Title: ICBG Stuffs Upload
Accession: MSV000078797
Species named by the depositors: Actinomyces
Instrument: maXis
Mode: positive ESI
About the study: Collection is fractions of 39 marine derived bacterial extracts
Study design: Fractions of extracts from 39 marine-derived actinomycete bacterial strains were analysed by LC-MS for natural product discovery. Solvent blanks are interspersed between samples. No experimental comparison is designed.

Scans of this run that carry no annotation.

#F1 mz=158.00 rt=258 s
88.96 ... 43
99.71 ... 43
106.99 ... 39
113.97 ... 41
115.97 ... 24
116.46 ... 38
116.93 ... 29
120.95 ... 34
124.97 ... 34
133.98 ... 100
134.94 ... 36
138.89 ... 32
152.95 ... 58

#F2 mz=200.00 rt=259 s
45.99 ... 22
46.07 ... 22
62.95 ... 27
98.59 ... 22
99.52 ... 37
100.94 ... 24
100.95 ... 22
116.93 ... 24
118.93 ... 27
120.96 ... 51
122.93 ... 22
122.95 ... 42
124.71 ... 22
138.95 ... 31
139.95 ... 32
140.96 ... 41
150.95 ... 26
156.97 ... 44
157.96 ... 24
158.96 ... 25
166.95 ... 28
174.66 ... 23
174.97 ... 100
174.99 ... 47
176.98 ... 25
177.99 ... 23
178.99 ... 29
194.91 ... 22

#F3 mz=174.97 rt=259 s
74.25 ... 40
79.27 ... 33
88.96 ... 34
97.96 ... 31
103.05 ... 26
106.97 ... 35
115.97 ... 43
120.95 ... 56
122.94 ... 31
123.96 ... 36
125.00 ... 31
126.99 ... 40
134.48 ... 41
134.94 ... 37
135.98 ... 36
138.95 ... 100
140.96 ... 27
142.98 ... 35
145.46 ... 30
146.45 ... 41
152.58 ... 45
152.95 ... 35
157.96 ... 37
157.98 ... 29
158.97 ... 35
163.97 ... 77
172.96 ... 48
174.97 ... 89

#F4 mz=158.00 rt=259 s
64.90 ... 24
88.95 ... 25
88.98 ... 11
101.14 ... 22
106.97 ... 35
115.50 ... 29
115.97 ... 28
118.56 ... 5
124.48 ... 29
124.70 ... 17
124.94 ... 31
124.97 ... 54
133.98 ... 100
134.00 ... 42
134.44 ... 26
134.48 ... 28
134.94 ... 24
138.95 ... 24
140.96 ... 25
141.49 ... 23
142.98 ... 25
143.16 ... 12
152.95 ... 35
154.31 ... 5

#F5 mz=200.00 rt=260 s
49.85 ... 23
58.22 ... 25
74.40 ... 35
104.37 ... 25
114.95 ... 27
116.94 ... 27
122.96 ... 23
138.95 ... 100
138.97 ... 82
140.96 ... 40
141.98 ... 25
144.93 ... 33
153.95 ... 28
156.97 ... 24
158.97 ... 74
159.01 ... 45
167.95 ... 35
168.99 ... 28
171.14 ... 29
172.96 ... 25
174.97 ... 93
176.98 ... 27
177.97 ... 34
180.53 ... 25
180.91 ... 31
193.45 ... 25
194.84 ... 29
194.99 ... 23

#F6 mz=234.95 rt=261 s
71.03 ... 35
101.35 ... 25
120.95 ... 28
120.98 ... 48
144.93 ... 35
150.92 ... 25
155.92 ... 24
160.92 ... 35
165.93 ... 26
166.96 ... 34
175.93 ... 32
181.45 ... 30
182.15 ... 29
182.92 ... 59
182.94 ... 35
190.20 ... 37
198.93 ... 100
199.92 ... 25
200.93 ... 22
204.95 ... 22
205.42 ... 32
209.95 ... 30
216.87 ... 27
216.93 ... 23
217.96 ... 27
218.93 ... 29
234.95 ... 83
234.99 ... 23

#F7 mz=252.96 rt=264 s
76.36 ... 24
79.17 ... 25
82.55 ... 21
88.94 ... 22
96.19 ... 21
123.08 ... 21
124.40 ... 24
180.92 ... 61
183.44 ... 24
186.93 ... 21
194.90 ... 26
195.41 ... 24
195.85 ... 28
198.92 ... 79
199.91 ... 21
200.91 ... 23
200.93 ... 22
203.93 ... 32
211.01 ... 25
212.40 ... 29
212.92 ... 31
213.43 ... 27
216.94 ... 33
217.93 ... 23
232.87 ... 27
234.95 ... 100
236.96 ... 25
252.96 ... 23

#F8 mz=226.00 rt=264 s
47.95 ... 34
62.80 ... 58
65.28 ... 13
73.96 ... 34
76.51 ... 13
86.15 ... 47
86.16 ... 18
104.08 ... 12
104.96 ... 44
109.94 ... 42
120.96 ... 100
132.76 ... 40
138.96 ... 44
138.99 ... 20
141.14 ... 29
156.98 ... 92
158.97 ... 24
166.96 ... 44
173.94 ... 41
174.33 ... 36
174.99 ... 43
180.96 ... 39
184.97 ... 30
192.94 ... 51
192.99 ... 44
198.95 ... 41

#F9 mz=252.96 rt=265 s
88.82 ... 16
94.09 ... 26
120.96 ... 15
125.07 ... 22
127.94 ... 17
145.95 ... 21
163.41 ... 19
165.90 ... 17
177.04 ... 20
177.28 ... 18
180.92 ... 22
197.91 ... 25
198.93 ... 45
199.92 ... 18
200.92 ... 17
204.91 ... 22
216.92 ... 26
216.94 ... 59
218.95 ... 16
219.63 ... 17
225.41 ... 21
225.86 ... 17
234.95 ... 100
235.95 ... 22
236.94 ... 36
237.95 ... 18
239.94 ... 23
252.96 ... 57

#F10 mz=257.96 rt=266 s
46.34 ... 25
116.93 ... 35
132.00 ... 19
135.92 ... 36
136.92 ... 34
145.55 ... 34
149.41 ... 39
149.90 ... 35
186.93 ... 26
190.42 ... 26
192.02 ... 46
194.10 ... 31
196.90 ... 22
198.00 ... 38
198.92 ... 70
199.94 ... 48
200.93 ... 30
212.92 ... 41
216.94 ... 38
218.94 ... 30
220.94 ... 28
234.68 ... 24
234.95 ... 100
235.94 ... 39
237.65 ... 19
248.91 ... 36
253.96 ... 35
254.96 ... 18

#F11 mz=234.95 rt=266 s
97.99 ... 41
103.05 ... 47
106.98 ... 37
108.35 ... 55
112.08 ... 50
115.08 ... 57
152.96 ... 75
161.73 ... 42
164.60 ... 52
168.92 ... 40
169.98 ... 36
178.92 ... 55
186.94 ... 48
192.97 ... 50
198.55 ... 48
198.93 ... 45
199.90 ... 50
199.92 ... 53
200.95 ... 66
201.39 ... 49
208.93 ... 59
211.95 ... 40
216.70 ... 50
216.94 ... 75
217.94 ... 68
218.94 ... 47
219.64 ... 34
234.95 ... 100

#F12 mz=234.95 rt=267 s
114.86 ... 17
134.90 ... 17
134.94 ... 40
136.99 ... 34
142.10 ... 37
149.91 ... 25
156.97 ... 38
158.93 ... 33
166.98 ... 45
177.91 ... 31
178.92 ... 30
183.16 ... 28
184.80 ... 26
185.93 ... 33
186.99 ... 26
198.93 ... 32
200.92 ... 77
201.30 ... 30
201.44 ... 16
208.94 ... 39
209.95 ... 29
214.95 ... 27
216.94 ... 100
226.77 ... 23
232.45 ... 39
232.96 ... 36
234.94 ... 80
234.97 ... 40

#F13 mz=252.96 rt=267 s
52.48 ... 27
96.93 ... 32
136.17 ... 24
138.97 ... 31
139.74 ... 34
148.07 ... 26
156.98 ... 30
176.94 ... 40
177.91 ... 29
180.91 ... 27
180.92 ... 27
180.93 ... 25
185.91 ... 33
191.92 ... 42
193.98 ... 32
194.92 ... 36
198.92 ... 97
199.92 ... 36
208.03 ... 51
208.92 ... 33
216.94 ... 100
217.96 ... 30
218.94 ... 33
232.98 ... 25
234.95 ... 81
236.00 ... 29
236.94 ... 36
252.96 ... 51

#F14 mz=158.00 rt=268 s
47.91 ... 33
72.15 ... 44
88.95 ... 52
89.24 ... 13
89.28 ... 14
97.96 ... 55
103.52 ... 46
106.97 ... 54
108.61 ... 15
115.97 ... 91
116.94 ... 35
117.93 ... 30
118.93 ... 59
120.92 ... 37
122.94 ... 39
124.98 ... 44
125.03 ... 33
131.07 ... 52
133.98 ... 91
134.48 ... 14
134.94 ... 100
134.97 ... 39
136.94 ... 29
142.03 ... 15
142.99 ... 43
143.98 ... 13
145.98 ... 40
153.96 ... 30

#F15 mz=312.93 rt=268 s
70.67 ... 19
115.56 ... 44
121.09 ... 40
193.97 ... 43
197.03 ... 40
198.13 ... 26
200.11 ... 24
210.88 ... 19
214.91 ... 47
231.92 ... 66
239.98 ... 30
250.68 ... 46
251.16 ... 33
251.92 ... 49
253.60 ... 58
258.90 ... 36
261.91 ... 42
263.90 ... 26
265.89 ... 32
270.91 ... 27
276.90 ... 41
277.89 ... 22
292.40 ... 38
294.92 ... 100
295.90 ... 29
296.92 ... 46
312.94 ... 38
312.98 ... 31

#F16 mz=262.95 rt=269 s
54.05 ... 51
70.43 ... 45
82.29 ... 30
93.55 ... 55
120.95 ... 46
129.02 ... 38
130.66 ... 65
134.48 ... 50
147.96 ... 45
149.87 ... 56
151.11 ... 55
160.90 ... 30
170.95 ... 41
174.15 ... 61
174.45 ... 41
176.44 ... 70
198.06 ... 31
198.93 ... 100
200.93 ... 46
201.95 ... 48
213.92 ... 49
216.94 ... 44
226.09 ... 44
226.93 ... 34
228.89 ... 30
234.96 ... 79
255.94 ... 49
257.96 ... 32

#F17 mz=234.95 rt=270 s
44.99 ... 47
46.13 ... 33
80.69 ... 33
87.05 ... 38
87.91 ... 34
95.52 ... 38
104.96 ... 40
109.62 ... 36
118.48 ... 38
138.96 ... 30
160.92 ... 33
161.97 ... 48
168.92 ... 57
168.97 ... 35
169.93 ... 36
177.04 ... 41
180.92 ... 32
181.92 ... 35
182.42 ... 38
186.95 ... 33
194.95 ... 38
198.93 ... 67
203.84 ... 35
208.93 ... 48
209.95 ... 35
216.95 ... 84
218.94 ... 52
234.95 ... 100

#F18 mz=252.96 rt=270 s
53.96 ... 27
62.22 ... 23
97.19 ... 22
102.82 ... 23
114.93 ... 25
131.05 ... 28
132.76 ... 23
135.95 ... 22
138.97 ... 23
139.96 ... 36
167.93 ... 23
169.90 ... 22
176.90 ... 22
186.93 ... 21
197.03 ... 25
198.93 ... 53
199.92 ... 34
199.94 ... 26
200.93 ... 21
201.92 ... 24
208.92 ... 21
216.93 ... 36
217.94 ... 24
230.93 ... 30
234.95 ... 100
235.95 ... 23
242.92 ... 22
252.96 ... 44

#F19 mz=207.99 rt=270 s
52.69 ... 7
114.95 ... 24
115.97 ... 36
120.95 ... 23
134.94 ... 37
138.97 ... 100
140.96 ... 28
145.47 ... 39
148.95 ... 29
156.93 ... 31
156.98 ... 27
158.97 ... 31
164.97 ... 41
168.92 ... 33
171.86 ... 8
173.94 ... 31
174.98 ... 57
176.98 ... 37
178.92 ... 36
183.95 ... 22
186.93 ... 31
187.09 ... 27
204.94 ... 34

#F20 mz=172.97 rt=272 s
78.58 ... 44
85.11 ... 51
88.95 ... 76
89.95 ... 50
104.96 ... 49
106.96 ... 64
112.81 ... 45
117.93 ... 49
119.36 ... 30
125.47 ... 80
133.96 ... 60
133.98 ... 73
134.75 ... 62
134.94 ... 59
138.95 ... 80
143.49 ... 55
143.98 ... 43
152.95 ... 46
156.96 ... 100
159.79 ... 83
170.96 ... 61

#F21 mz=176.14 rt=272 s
69.93 ... 35
82.01 ... 32
95.83 ... 24
98.96 ... 36
102.04 ... 26
106.99 ... 28
115.04 ... 24
116.93 ... 24
120.94 ... 34
122.95 ... 27
125.97 ... 41
127.97 ... 27
134.09 ... 28
134.94 ... 64
138.96 ... 72
139.95 ... 26
140.96 ... 31
142.99 ... 28
145.09 ... 25
150.96 ... 30
152.95 ... 31
155.06 ... 22
156.96 ... 100
157.96 ... 27
158.98 ... 33
164.46 ... 28
164.98 ... 26
175.97 ... 46

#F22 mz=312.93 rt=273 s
50.19 ... 15
87.29 ... 16
127.11 ... 18
156.91 ... 18
156.98 ... 24
158.93 ... 22
169.61 ... 15
186.91 ... 16
189.39 ... 15
194.96 ... 22
214.94 ... 16
224.99 ... 36
231.02 ... 28
240.05 ... 32
250.88 ... 29
258.89 ... 27
266.96 ... 19
268.96 ... 23
275.23 ... 35
276.91 ... 26
276.92 ... 23
277.91 ... 21
286.92 ... 17
290.88 ... 16
294.92 ... 100
297.15 ... 23
297.90 ... 27
312.93 ... 25

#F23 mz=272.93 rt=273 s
75.55 ... 18
101.00 ... 23
116.95 ... 19
137.83 ... 10
142.03 ... 20
151.09 ... 19
157.47 ... 16
158.93 ... 19
166.93 ... 16
181.53 ... 8
185.93 ... 25
194.91 ... 13
198.88 ... 18
198.93 ... 19
205.43 ... 25
215.77 ... 10
216.94 ... 22
218.64 ... 8
218.95 ... 14
226.40 ... 23
233.92 ... 14
234.86 ... 16
234.95 ... 100
234.99 ... 20
236.96 ... 7
246.90 ... 23
269.91 ... 17
273.16 ... 14

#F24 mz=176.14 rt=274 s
45.29 ... 19
54.04 ... 17
62.85 ... 16
74.88 ... 17
81.93 ... 19
91.13 ... 16
96.80 ... 18
97.39 ... 19
103.05 ... 20
115.05 ... 21
116.46 ... 18
118.06 ... 17
120.94 ... 52
121.69 ... 17
122.95 ... 65
134.94 ... 17
138.95 ... 100
139.01 ... 22
140.96 ... 39
141.51 ... 20
145.10 ... 17
148.12 ... 19
150.96 ... 16
154.95 ... 21
156.97 ... 71
170.96 ... 17
173.00 ... 20
175.97 ... 29

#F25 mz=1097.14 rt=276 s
60.61 ... 15
73.70 ... 15
75.56 ... 18
76.07 ... 14
85.29 ... 14
90.45 ... 16
93.61 ... 16
102.20 ... 16
106.07 ... 12
113.11 ... 15
124.19 ... 16
134.65 ... 13
140.48 ... 15
143.44 ... 13
147.11 ... 50
148.12 ... 15
148.15 ... 16
153.59 ... 16
159.12 ... 18
166.90 ... 12
176.14 ... 100
177.14 ... 20
178.37 ... 12
180.18 ... 14
190.23 ... 15
325.87 ... 14
694.41 ... 17
851.06 ... 13

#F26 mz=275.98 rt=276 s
60.35 ... 54
106.42 ... 44
110.57 ... 31
116.94 ... 62
124.03 ... 31
134.94 ... 70
136.90 ... 38
152.95 ... 41
162.94 ... 42
170.97 ... 30
172.55 ... 52
180.92 ... 21
180.95 ... 25
189.94 ... 37
190.70 ... 22
195.92 ... 37
198.93 ... 67
199.93 ... 25
200.95 ... 34
216.94 ... 100
217.94 ... 31
230.88 ... 25
230.92 ... 42
234.95 ... 65
235.96 ... 42
236.90 ... 37
236.94 ... 39
246.86 ... 27

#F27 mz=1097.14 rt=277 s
55.10 ... 34
107.22 ... 49
118.06 ... 30
125.84 ... 23
147.12 ... 50
148.12 ... 49
148.43 ... 17
148.71 ... 28
159.11 ... 33
159.13 ... 17
176.14 ... 100
176.18 ... 39
226.27 ... 38
243.15 ... 25
451.71 ... 5
451.96 ... 5
688.66 ... 27
693.11 ... 32
806.63 ... 64
948.56 ... 40
978.66 ... 23
981.20 ... 52
986.60 ... 17
1019.54 ... 28
1024.57 ... 23

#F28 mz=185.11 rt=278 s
89.45 ... 40
104.09 ... 29
104.96 ... 31
106.96 ... 31
109.06 ... 26
113.96 ... 42
114.35 ... 42
115.97 ... 100
116.47 ... 51
117.70 ... 32
117.84 ... 29
118.95 ... 26
120.95 ... 28
123.95 ... 35
124.97 ... 43
125.47 ... 26
126.89 ... 37
131.94 ... 36
133.98 ... 74
134.48 ... 47
134.94 ... 29
136.95 ... 33
138.96 ... 35
143.95 ... 27
144.08 ... 26
154.96 ... 40
160.98 ... 29
172.97 ... 42

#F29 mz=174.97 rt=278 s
60.87 ... 19
66.77 ... 17
73.49 ... 22
106.98 ... 19
112.68 ... 19
115.96 ... 19
116.94 ... 18
120.95 ... 20
120.96 ... 32
120.98 ... 22
122.95 ... 39
124.97 ... 23
125.48 ... 19
127.94 ... 24
134.48 ... 40
136.97 ... 20
138.96 ... 30
140.94 ... 17
150.96 ... 21
152.95 ... 20
154.96 ... 20
155.34 ... 22
156.97 ... 51
158.96 ... 25
162.80 ... 18
163.96 ... 20
174.98 ... 100
175.00 ... 19

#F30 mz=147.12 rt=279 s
72.18 ... 39
98.96 ... 40
115.97 ... 40
123.57 ... 12
123.97 ... 36
124.98 ... 51
125.97 ... 48
133.24 ... 21
133.98 ... 54
134.94 ... 58
142.98 ... 100

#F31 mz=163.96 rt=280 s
88.80 ... 65
92.80 ... 15
97.89 ... 12
97.96 ... 40
104.94 ... 28
106.96 ... 56
107.34 ... 45
115.97 ... 36
116.47 ... 54
116.92 ... 31
118.96 ... 49
122.09 ... 49
124.98 ... 100
127.94 ... 44
133.96 ... 41
133.98 ... 87
134.93 ... 29
138.95 ... 56
142.98 ... 49
143.97 ... 25
145.95 ... 44
152.96 ... 43
152.98 ... 35
154.96 ... 56

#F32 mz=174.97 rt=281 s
63.43 ... 37
70.11 ... 45
76.26 ... 44
82.94 ... 5
84.61 ... 34
89.45 ... 51
106.97 ... 100
108.07 ... 32
108.30 ... 23
108.69 ... 32
116.94 ... 28
120.95 ... 70
122.61 ... 14
122.94 ... 34
124.98 ... 63
134.94 ... 85
136.97 ... 38
138.95 ... 80
156.96 ... 94
158.97 ... 47
160.01 ... 15
162.97 ... 44
163.96 ... 43
169.52 ... 19
174.97 ... 47

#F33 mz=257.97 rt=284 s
73.79 ... 28
96.29 ... 28
121.00 ... 29
122.95 ... 30
133.98 ... 33
138.13 ... 38
141.07 ... 27
152.95 ... 29
163.01 ... 27
182.54 ... 30
182.91 ... 27
192.79 ... 29
198.00 ... 29
200.92 ... 27
200.94 ... 29
201.96 ... 37
207.95 ... 27
208.93 ... 27
211.93 ... 39
216.94 ... 57
218.94 ... 28
224.96 ... 29
230.93 ... 27
233.10 ... 26
234.95 ... 100
235.95 ... 28
236.95 ... 88
237.95 ... 33

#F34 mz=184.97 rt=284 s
65.81 ... 34
79.71 ... 12
88.95 ... 26
89.46 ... 29
94.79 ... 23
97.96 ... 8
115.11 ... 7
115.97 ... 49
116.93 ... 22
124.97 ... 77
128.43 ... 26
128.95 ... 27
132.90 ... 25
133.98 ... 100
134.08 ... 17
138.96 ... 31
140.21 ... 8
140.95 ... 30
142.98 ... 36
143.71 ... 6
143.99 ... 25
146.90 ... 32
146.96 ... 21
152.95 ... 20
156.96 ... 24
158.98 ... 7
165.96 ... 23
171.02 ... 20

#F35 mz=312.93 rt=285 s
119.50 ... 58
135.01 ... 54
136.12 ... 47
138.02 ... 37
149.89 ... 41
156.89 ... 40
158.90 ... 41
173.05 ... 53
211.06 ... 49
214.93 ... 37
224.90 ... 56
224.93 ... 53
244.90 ... 35
249.90 ... 37
251.91 ... 53
262.41 ... 51
263.07 ... 36
269.92 ... 36
276.92 ... 36
278.90 ... 36
290.89 ... 64
294.92 ... 100
294.92 ... 84
294.94 ... 53
296.91 ... 39
302.40 ... 52
306.21 ... 54
312.95 ... 51

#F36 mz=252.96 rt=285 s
81.25 ... 34
112.62 ... 23
118.04 ... 29
124.44 ... 26
148.05 ... 24
159.91 ... 27
174.94 ... 31
177.03 ... 29
183.21 ... 24
186.91 ... 33
194.91 ... 35
198.93 ... 29
199.93 ... 30
200.93 ... 25
208.92 ... 27
210.94 ... 33
216.94 ... 59
216.97 ... 31
217.92 ... 25
217.95 ... 25
218.94 ... 25
229.04 ... 27
230.92 ... 27
232.93 ... 35
234.95 ... 100
236.93 ... 27
236.96 ... 31
252.95 ... 47

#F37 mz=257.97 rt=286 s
53.50 ... 9
58.99 ... 18
124.97 ... 15
140.91 ... 30
145.10 ... 22
156.97 ... 22
158.93 ... 21
161.00 ... 14
163.96 ... 24
168.91 ... 18
180.00 ... 21
180.92 ... 27
181.92 ... 8
195.03 ... 21
198.92 ... 64
200.91 ... 19
200.93 ... 23
208.91 ... 24
216.93 ... 20
217.01 ... 23
219.95 ... 52
226.91 ... 24
231.93 ... 26
234.94 ... 100
234.98 ... 17
235.95 ... 26
236.94 ... 38
252.97 ... 26

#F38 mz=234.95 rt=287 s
47.23 ... 49
85.63 ... 55
115.05 ... 47
126.73 ... 42
127.93 ... 47
141.59 ... 60
141.92 ... 44
150.97 ... 55
156.97 ... 50
160.91 ... 58
163.12 ... 52
165.90 ... 54
166.93 ... 45
168.93 ... 52
170.96 ... 46
173.93 ... 55
174.98 ... 50
176.90 ... 43
183.92 ... 75
191.94 ... 61
194.92 ... 60
196.02 ... 43
198.93 ... 100
198.97 ... 43
203.94 ... 43
216.94 ... 86
231.94 ... 71
234.96 ... 84

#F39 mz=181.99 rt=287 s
88.95 ... 53
95.97 ... 88
96.36 ... 33
97.97 ... 54
98.02 ... 64
98.97 ... 44
100.93 ... 37
102.95 ... 45
104.96 ... 65
106.96 ... 61
115.97 ... 100
116.93 ... 96
117.95 ... 57
133.98 ... 83
135.94 ... 36
136.94 ... 33
144.96 ... 44
148.11 ... 28
154.96 ... 41
156.99 ... 23
163.96 ... 55
165.41 ... 32

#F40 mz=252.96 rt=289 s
136.05 ... 29
152.27 ... 19
153.99 ... 23
155.91 ... 36
168.00 ... 23
171.38 ... 25
174.99 ... 25
180.93 ... 25
181.92 ... 35
184.94 ... 30
188.98 ... 30
194.91 ... 33
197.04 ... 20
198.93 ... 87
199.94 ... 35
212.92 ... 20
214.91 ... 21
216.94 ... 65
217.95 ... 26
219.11 ... 20
231.94 ... 20
234.01 ... 35
234.95 ... 100
235.95 ... 25
236.94 ... 31
248.94 ... 28
252.94 ... 52
252.97 ... 31

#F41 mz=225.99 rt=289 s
96.99 ... 29
97.97 ... 41
104.96 ... 34
105.47 ... 40
116.93 ... 35
116.98 ... 27
120.95 ... 59
124.28 ... 37
132.90 ... 38
138.97 ... 34
142.02 ... 33
144.92 ... 26
148.95 ... 24
148.97 ... 19
156.97 ... 38
158.98 ... 23
172.91 ... 41
172.96 ... 37
174.96 ... 38
174.98 ... 42
180.07 ... 33
182.90 ... 29
184.92 ... 50
184.97 ... 100
196.11 ... 27
211.07 ... 35

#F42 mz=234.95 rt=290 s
77.65 ... 37
100.95 ... 35
104.96 ... 41
114.66 ... 41
116.93 ... 45
122.97 ... 33
132.93 ... 45
138.98 ... 43
139.01 ... 35
139.96 ... 36
142.92 ... 33
146.91 ... 36
160.91 ... 34
161.70 ... 37
168.93 ... 41
168.95 ... 36
172.89 ... 42
178.42 ... 35
180.93 ... 46
181.92 ... 37
186.92 ... 41
187.94 ... 35
193.96 ... 45
200.92 ... 54
200.95 ... 42
209.95 ... 49
216.93 ... 38
234.96 ... 100

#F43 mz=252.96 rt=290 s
48.71 ... 16
91.68 ... 19
111.87 ... 18
123.14 ... 14
138.07 ... 20
138.97 ... 17
152.06 ... 19
173.10 ... 23
174.97 ... 17
178.91 ... 20
179.12 ... 25
180.92 ... 53
182.95 ... 17
183.91 ... 18
185.92 ... 19
194.90 ... 16
196.94 ... 19
198.93 ... 66
199.94 ... 16
200.92 ... 15
208.94 ... 17
210.92 ... 18
216.93 ... 40
216.98 ... 14
230.94 ... 15
234.95 ... 100
236.94 ... 15
252.95 ... 34

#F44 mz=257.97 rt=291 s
64.93 ... 9
96.77 ... 21
133.64 ... 15
134.94 ... 38
140.54 ... 18
140.91 ... 31
143.09 ... 26
152.95 ... 23
152.96 ... 41
155.93 ... 42
167.92 ... 28
171.54 ... 10
180.93 ... 36
182.92 ... 57
198.93 ... 58
200.93 ... 32
201.91 ... 27
216.93 ... 49
217.08 ... 24
218.94 ... 31
234.94 ... 100
235.94 ... 35
236.95 ... 32
237.93 ... 28
248.95 ... 53
250.92 ... 12
252.95 ... 44
254.95 ... 7

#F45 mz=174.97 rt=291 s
51.15 ... 33
60.62 ... 23
71.11 ... 28
88.95 ... 30
100.95 ... 29
108.24 ... 25
116.93 ... 38
122.95 ... 39
124.97 ... 24
130.02 ... 24
133.98 ... 35
134.95 ... 23
135.98 ... 34
136.93 ... 29
136.97 ... 24
138.95 ... 100
139.97 ... 28
142.98 ... 26
148.96 ... 30
152.97 ... 25
156.56 ... 24
156.96 ... 65
157.96 ... 39
158.98 ... 29
162.82 ... 30
164.46 ... 28
170.96 ... 25
174.97 ... 56

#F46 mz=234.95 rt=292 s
55.66 ... 42
56.52 ... 40
115.97 ... 50
155.34 ... 55
162.91 ... 41
165.90 ... 32
166.96 ... 21
168.92 ... 33
168.94 ... 40
174.98 ... 45
178.92 ... 28
180.92 ... 66
182.13 ... 37
182.91 ... 37
187.94 ... 41
188.93 ... 34
191.94 ... 40
192.95 ... 31
194.90 ... 38
198.92 ... 100
198.96 ... 24
200.92 ... 30
201.91 ... 22
209.87 ... 22
211.43 ... 17
216.94 ... 81
218.92 ... 29
234.95 ... 78

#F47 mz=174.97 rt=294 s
48.64 ... 19
59.94 ... 24
66.52 ... 24
107.97 ... 29
112.27 ... 32
115.97 ... 33
116.93 ... 27
117.06 ... 18
117.95 ... 29
120.94 ... 17
121.96 ... 29
122.95 ... 30
125.98 ... 29
130.06 ... 34
133.98 ... 41
134.48 ... 17
138.95 ... 57
139.95 ... 20
140.96 ... 31
141.09 ... 40
148.98 ... 21
152.96 ... 25
156.96 ... 100
158.97 ... 27
163.47 ... 39
169.03 ... 17
174.97 ... 58
175.00 ... 28

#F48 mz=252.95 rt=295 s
49.50 ... 41
66.55 ... 46
111.12 ... 32
126.44 ... 47
143.56 ... 42
149.90 ... 34
156.99 ... 38
173.94 ... 44
178.92 ... 33
180.92 ... 33
183.91 ... 33
192.55 ... 37
196.92 ... 44
198.92 ... 64
198.94 ... 46
199.96 ... 33
200.94 ... 33
208.94 ... 36
209.96 ... 34
212.21 ... 36
216.94 ... 73
218.90 ... 37
234.95 ... 100
235.94 ... 41
236.95 ... 52
240.42 ... 33
247.92 ... 50
249.94 ... 39

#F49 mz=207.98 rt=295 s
89.56 ... 42
96.07 ... 59
108.60 ... 43
135.09 ... 54
137.02 ... 36
140.96 ... 61
140.98 ... 17
143.09 ... 40
152.40 ... 55
152.96 ... 47
156.98 ... 100
166.96 ... 52
168.93 ... 51
170.96 ... 15
174.98 ... 36
176.97 ... 39
178.92 ... 47
184.98 ... 43
194.90 ... 51

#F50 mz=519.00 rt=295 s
135.42 ... 72
137.08 ... 82
158.11 ... 95
168.98 ... 84
173.13 ... 100
229.93 ... 80
236.80 ... 51
301.97 ... 43
302.46 ... 62
319.94 ... 62
327.36 ... 69
328.14 ... 71
331.81 ... 62
340.15 ... 51
356.37 ... 61
357.94 ... 54
363.53 ... 92
404.50 ... 59
419.93 ... 98
422.80 ... 66
433.33 ... 92
451.06 ... 43
451.54 ... 48
452.30 ... 52
453.33 ... 77
464.24 ... 74
474.97 ... 61
515.80 ... 75

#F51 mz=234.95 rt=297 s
46.67 ... 37
77.12 ... 50
79.95 ... 36
88.95 ... 42
98.78 ... 32
116.94 ... 31
132.91 ... 34
134.94 ... 50
152.03 ... 41
160.91 ... 31
162.96 ... 45
167.91 ... 48
168.97 ... 38
170.93 ... 41
174.99 ... 33
180.92 ... 81
186.93 ... 31
193.95 ... 43
196.95 ... 50
198.93 ... 100
198.96 ... 35
200.92 ... 31
206.90 ... 38
208.92 ... 36
214.93 ... 31
218.96 ... 32
226.89 ... 47
234.95 ... 61
